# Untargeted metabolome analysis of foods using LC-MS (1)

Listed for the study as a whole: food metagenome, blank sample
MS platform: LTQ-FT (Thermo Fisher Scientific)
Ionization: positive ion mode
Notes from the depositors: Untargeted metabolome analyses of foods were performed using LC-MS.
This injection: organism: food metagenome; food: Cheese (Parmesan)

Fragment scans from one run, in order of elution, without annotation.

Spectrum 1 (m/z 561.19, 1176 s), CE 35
543.25:100 340.16:71 460.29:28 471.34:25 489.34:24 358.13:8 250.13:7 341.20:5 544.30:4

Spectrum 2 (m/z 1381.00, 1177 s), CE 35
1363.23:100 652.58:60 1259.79:35 479.09:23

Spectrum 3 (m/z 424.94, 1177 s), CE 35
367.12:100 294.15:84 293.09:63 406.34:58 416.58:50 407.17:47 264.13:44 271.90:32 156.07:30 389.27:26 277.04:24 309.08:21 260.26:20 388.20:17

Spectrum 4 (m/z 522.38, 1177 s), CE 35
391.07:100 505.34:22 404.49:13 319.20:13 463.29:11 317.98:9 504.36:9 424.32:8 461.47:7 303.35:6 486.21:6 288.43:5 369.58:5 496.12:5

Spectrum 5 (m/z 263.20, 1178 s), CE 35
131.94:100 245.07:19

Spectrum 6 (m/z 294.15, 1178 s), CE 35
276.16:100 248.14:3

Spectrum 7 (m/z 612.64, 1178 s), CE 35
460.32:100 481.02:88 544.60:79 482.35:77 603.92:62 496.83:58 522.29:47 495.12:47 378.47:43 553.24:37 576.25:36 539.54:35 521.36:30 350.35:29

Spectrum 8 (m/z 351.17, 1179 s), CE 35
219.99:100 132.02:7 201.93:3

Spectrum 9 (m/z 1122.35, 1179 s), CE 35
989.89:100 950.08:57 794.97:43 1122.00:28 1018.05:17 970.36:16 890.29:11

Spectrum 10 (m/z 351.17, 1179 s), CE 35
220.09:100 131.98:5

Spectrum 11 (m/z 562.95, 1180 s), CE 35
544.24:100 341.26:48 340.24:38 461.29:27 490.26:26 545.24:23 472.34:20 460.24:9 431.26:8 342.29:8 462.17:6 491.31:5 359.26:5 447.12:5

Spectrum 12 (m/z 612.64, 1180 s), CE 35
555.20:100 481.59:90 460.38:68 480.68:61 374.37:51 496.80:26 566.96:24 523.22:19 568.37:18 308.29:13 350.43:12
